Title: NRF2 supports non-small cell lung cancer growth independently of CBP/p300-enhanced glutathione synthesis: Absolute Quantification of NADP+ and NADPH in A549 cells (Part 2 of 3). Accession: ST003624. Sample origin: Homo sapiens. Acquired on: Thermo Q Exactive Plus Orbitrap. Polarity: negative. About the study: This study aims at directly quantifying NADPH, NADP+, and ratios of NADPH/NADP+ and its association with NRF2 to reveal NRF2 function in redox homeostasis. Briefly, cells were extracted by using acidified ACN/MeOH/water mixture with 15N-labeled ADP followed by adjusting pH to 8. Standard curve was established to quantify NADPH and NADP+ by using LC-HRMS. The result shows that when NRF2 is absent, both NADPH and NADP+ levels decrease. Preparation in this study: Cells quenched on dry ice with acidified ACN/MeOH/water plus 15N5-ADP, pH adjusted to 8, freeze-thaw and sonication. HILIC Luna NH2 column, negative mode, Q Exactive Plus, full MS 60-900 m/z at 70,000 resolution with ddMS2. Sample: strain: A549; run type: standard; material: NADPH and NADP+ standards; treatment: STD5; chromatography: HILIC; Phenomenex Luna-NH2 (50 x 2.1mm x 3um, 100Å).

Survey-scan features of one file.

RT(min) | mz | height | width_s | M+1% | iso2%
1.83 | 155.002 | 2.2e5 | 1 | - | -
1.83 | 126.997 | 4.9e4 | 2 | - | -
1.83 | 174.985 | 4.7e4 | 8 | - | -
1.83 | 248.080 | 3.6e4 | 9 | - | -
1.83 | 161.981 | 2.8e4 | 6 | - | -
1.83 | 217.045 | 2.7e4 | 3 | - | -
1.84 | 367.997 | 3.9e4 | 9 | - | -
1.84 | 71.038 | 3.1e4 | 42 | - | -
1.84 | 132.982 | 1.2e6 | 3 | - | -
1.85 | 143.072 | 3.5e4 | 24 | - | -
1.85 | 254.167 | 3.2e4 | 7 | - | -
1.85 | 87.045 | 3.1e4 | 29 | - | -
1.85 | 126.997 | 4.1e4 | 1 | - | -
1.86 | 130.088 | 3.5e4 | 9 | - | -
1.86 | 201.979 | 3.4e4 | 9 | - | -
1.86 | 802.951 | 3.3e4 | 7 | - | -
1.86 | 112.052 | 3.1e4 | 4 | - | -
1.86 | 796.937 | 3.0e4 | 3 | - | -
1.86 | 216.915 | 2.8e4 | 3 | - | -
1.86 | 135.971 | 9.4e5 | 3 | - | -
1.86 | 155.947 | 8.2e5 | 4 | - | -
1.86 | 112.986 | 3.7e5 | 3 | - | -
1.86 | 76.970 | 3.2e5 | 2 | - | -
1.86 | 60.020 | 6.6e4 | 4 | - | -
1.86 | 116.973 | 5.1e4 | 13 | - | -
1.86 | 556.943 | 3.7e4 | 6 | - | -
1.86 | 151.041 | 2.8e4 | 4 | - | -
1.86 | 173.954 | 2.7e4 | 3 | - | -
1.87 | 132.982 | 1.3e6 | 2 | 4 | -
1.87 | 216.956 | 3.4e4 | 12 | - | -
1.87 | 622.006 | 3.2e4 | 11 | - | -
1.87 | 293.891 | 3.1e4 | 7 | - | -
1.87 | 199.007 | 3.0e4 | 10 | - | -
1.87 | 638.946 | 8.8e4 | 17 | - | -
1.87 | 126.997 | 4.3e4 | 5 | - | -
1.87 | 200.125 | 3.1e4 | 3 | - | -
1.87 | 383.014 | 2.8e4 | 9 | - | -
1.87 | 109.041 | 2.8e4 | 2 | - | -
1.88 | 217.034 | 4.6e4 | 4 | - | -
1.88 | 261.186 | 4.0e4 | 9 | - | -
1.88 | 215.133 | 3.8e4 | 3 | - | -
1.88 | 161.046 | 3.1e4 | 3 | - | -
1.88 | 207.030 | 3.4e4 | 11 | - | -
1.88 | 217.092 | 3.1e4 | 13 | - | -
1.88 | 137.025 | 3.0e4 | 13 | - | -
1.88 | 239.060 | 2.9e4 | 3 | - | -
1.88 | 572.975 | 2.9e4 | 3 | - | -
1.88 | 285.047 | 2.7e4 | 3 | - | -
1.89 | 216.971 | 6.0e4 | 5 | - | -
1.89 | 208.065 | 5.6e4 | 8 | - | -
1.89 | 141.000 | 3.6e4 | 3 | - | -
1.89 | 94.981 | 9.3e5 | 4 | - | -
1.89 | 123.057 | 4.6e4 | 4 | - | -
1.89 | 241.217 | 3.3e4 | 5 | - | -
1.90 | 73.030 | 5.1e5 | 9 | - | -
1.90 | 217.030 | 5.6e4 | 2 | - | -
1.90 | 158.912 | 3.8e4 | 14 | - | -
1.90 | 234.928 | 3.6e4 | 13 | - | -
1.90 | 574.968 | 3.2e4 | 11 | - | -
1.91 | 132.982 | 1.4e6 | 3 | - | -
1.91 | 135.971 | 9.1e5 | 4 | - | -
1.91 | 76.970 | 3.3e5 | 2 | - | -
1.91 | 240.151 | 3.2e4 | 4 | - | -
1.91 | 118.030 | 3.1e4 | 6 | - | -
1.91 | 84.951 | 3.0e4 | 4 | - | -
1.91 | 172.067 | 2.9e4 | 4 | - | -
1.92 | 217.037 | 6.5e4 | 3 | - | -
1.92 | 141.034 | 3.7e4 | 11 | - | -
1.92 | 172.111 | 3.2e4 | 7 | - | -
1.92 | 198.954 | 3.1e4 | 4 | - | -
1.92 | 284.031 | 2.8e4 | 4 | - | -
1.92 | 175.043 | 1.2e6 | 33 | - | -
1.92 | 406.986 | 3.8e4 | 13 | - | -
1.92 | 98.025 | 3.0e4 | 20 | - | -
1.92 | 219.175 | 3.0e4 | 7 | - | -
1.92 | 191.035 | 3.0e4 | 7 | - | -
1.92 | 113.025 | 2.7e4 | 2 | - | -
1.93 | 94.981 | 9.3e5 | 2 | - | -
1.93 | 157.054 | 4.8e4 | 15 | - | -
1.93 | 293.945 | 3.1e4 | 9 | - | -
1.93 | 221.155 | 3.0e4 | 4 | - | -
1.93 | 161.046 | 2.8e4 | 3 | - | -
1.93 | 225.024 | 2.7e4 | 3 | - | -
1.93 | 199.171 | 9.5e4 | 58 | - | -
1.93 | 379.989 | 3.6e4 | 18 | - | -
1.94 | 264.946 | 5.9e4 | 21 | - | -
1.94 | 172.104 | 4.8e4 | 17 | - | -
1.94 | 227.139 | 4.6e4 | 9 | - | -
1.94 | 215.994 | 3.9e4 | 3 | - | -
1.94 | 336.899 | 3.4e4 | 2 | - | -
1.94 | 179.035 | 5.7e4 | 15 | - | -
1.94 | 215.133 | 3.8e4 | 4 | - | -
1.94 | 236.166 | 3.3e4 | 3 | - | -
1.94 | 559.952 | 3.3e4 | 10 | - | -
1.94 | 192.965 | 3.2e4 | 10 | - | -
1.94 | 129.031 | 3.2e4 | 4 | - | -
1.94 | 188.952 | 2.9e4 | 3 | - | -
1.95 | 524.983 | 1.1e5 | 33 | - | -
1.95 | 172.098 | 9.9e4 | 26 | - | -
1.95 | 726.966 | 4.9e4 | 11 | - | -
1.95 | 662.909 | 3.4e4 | 5 | - | -
1.95 | 132.982 | 1.3e6 | 3 | - | -
1.95 | 217.032 | 6.1e4 | 4 | - | -
1.95 | 600.971 | 4.6e4 | 7 | - | -
1.95 | 375.017 | 4.1e4 | 4 | - | -
1.95 | 141.033 | 4.0e4 | 2 | - | -
1.95 | 553.339 | 3.0e4 | 11 | - | -
1.95 | 144.025 | 2.8e4 | 2 | - | -
1.96 | 94.981 | 9.7e5 | 2 | - | -
1.96 | 135.971 | 9.6e5 | 2 | - | -
1.96 | 155.947 | 8.7e5 | 4 | - | -
1.96 | 112.986 | 3.7e5 | 10 | - | -
1.96 | 216.977 | 7.3e4 | 5 | - | -
1.96 | 217.072 | 4.0e4 | 28 | - | -
1.96 | 216.914 | 3.1e4 | 4 | - | -
1.96 | 76.970 | 3.3e5 | 3 | - | -
1.96 | 178.986 | 1.9e5 | 42 | - | -
1.96 | 414.985 | 1.6e5 | 35 | - | -
1.96 | 612.934 | 3.2e4 | 4 | - | -
1.96 | 142.996 | 3.2e4 | 6 | - | -
1.96 | 650.953 | 2.7e4 | 7 | - | -
1.96 | 404.970 | 2.7e4 | 9 | - | -
1.97 | 68.996 | 1.8e5 | 51 | - | -
1.97 | 496.988 | 1.5e5 | 45 | - | -
1.97 | 157.124 | 1.2e5 | 98 | - | -
1.97 | 720.949 | 7.0e4 | 7 | - | -
1.97 | 174.984 | 5.3e4 | 3 | - | -
1.97 | 242.166 | 3.4e4 | 15 | - | -
1.97 | 217.107 | 3.2e4 | 6 | - | -
1.97 | 492.964 | 3.1e4 | 5 | - | -
1.97 | 205.983 | 3.1e4 | 6 | - | -
1.97 | 641.955 | 3.1e4 | 2 | - | -
1.97 | 630.948 | 3.0e4 | 5 | - | -
1.97 | 109.041 | 2.9e4 | 15 | - | -
1.97 | 182.983 | 2.8e4 | 2 | - | -
1.97 | 217.036 | 5.1e4 | 2 | - | -
1.97 | 141.030 | 4.8e4 | 8 | - | -
1.97 | 201.979 | 4.4e4 | 10 | - | -
1.97 | 126.997 | 4.2e4 | 24 | - | -
1.97 | 234.928 | 3.2e4 | 4 | - | -
1.97 | 159.066 | 2.8e4 | 7 | - | -
1.98 | 217.027 | 9.0e4 | 10 | - | -
1.98 | 247.041 | 4.9e4 | 20 | - | -
1.98 | 208.065 | 4.7e4 | 18 | - | -
1.98 | 525.344 | 3.7e4 | 29 | - | -
1.98 | 85.030 | 3.5e4 | 15 | - | -
1.98 | 156.050 | 3.4e4 | 4 | - | -
1.98 | 285.047 | 3.2e4 | 5 | - | -
1.98 | 65.016 | 2.8e4 | 3 | - | -
1.98 | 161.981 | 2.8e4 | 7 | - | -
1.99 | 135.971 | 8.8e5 | 2 | - | -
1.99 | 442.980 | 3.2e5 | 33 | 16 | -
1.99 | 172.082 | 3.1e5 | 10 | - | -
1.99 | 172.082 | 2.8e5 | 7 | - | -
1.99 | 202.978 | 1.1e5 | 18 | - | -
1.99 | 202.980 | 9.1e4 | 7 | - | -
1.99 | 174.985 | 5.8e4 | 3 | - | -
1.99 | 293.945 | 4.0e4 | 2 | - | -
1.99 | 172.950 | 3.9e4 | 6 | - | -
1.99 | 157.087 | 3.6e4 | 18 | - | -
1.99 | 523.021 | 2.8e4 | 7 | - | -
2.00 | 94.981 | 9.6e5 | 4 | - | -
2.00 | 141.012 | 3.6e5 | 14 | - | -
2.00 | 155.002 | 2.2e5 | 3 | - | -
2.00 | 301.011 | 1.0e5 | 35 | - | -
2.00 | 216.979 | 9.4e4 | 19 | - | -
2.00 | 154.941 | 7.0e4 | 16 | - | -
2.00 | 497.992 | 3.1e4 | 10 | - | -
2.00 | 168.016 | 2.9e4 | 3 | - | -
2.00 | 300.965 | 2.7e4 | 10 | - | -
2.00 | 194.955 | 2.7e4 | 9 | - | -
2.00 | 132.982 | 1.4e6 | 1 | - | -
2.00 | 492.965 | 3.3e4 | 6 | - | -
2.00 | 241.217 | 2.8e4 | 6 | - | -
2.01 | 73.030 | 4.6e5 | 2 | - | -
2.01 | 242.979 | 3.2e4 | 5 | - | -
2.01 | 175.047 | 2.9e4 | 16 | - | -
2.01 | 217.072 | 4.4e4 | 19 | - | -
2.01 | 572.975 | 3.9e4 | 5 | - | -
2.01 | 225.024 | 3.6e4 | 7 | - | -
2.01 | 77.970 | 3.5e4 | 5 | - | -
2.01 | 498.315 | 3.4e4 | 13 | - | -
2.01 | 285.026 | 3.4e4 | 27 | - | -
2.02 | 175.996 | 3.7e5 | 59 | - | -
2.02 | 76.970 | 3.5e5 | 2 | - | -
2.02 | 136.975 | 5.9e4 | 12 | - | -
2.02 | 224.120 | 3.5e4 | 9 | - | -
2.03 | 217.036 | 7.3e4 | 2 | - | -
2.03 | 216.973 | 6.4e4 | 2 | - | -
2.03 | 203.001 | 3.5e4 | 19 | - | -
2.03 | 562.961 | 7.4e4 | 4 | - | -
2.03 | 568.949 | 6.4e4 | 16 | - | -
2.03 | 171.139 | 3.3e4 | 24 | - | -
2.03 | 75.009 | 3.3e4 | 44 | - | -
2.04 | 155.947 | 8.4e5 | 3 | - | -
2.04 | 155.002 | 2.3e5 | 2 | - | -
2.04 | 361.980 | 1.5e5 | 30 | - | -
2.04 | 174.984 | 5.7e4 | 2 | - | -
2.04 | 714.933 | 4.4e4 | 18 | - | -
2.04 | 172.103 | 4.2e4 | 4 | - | -
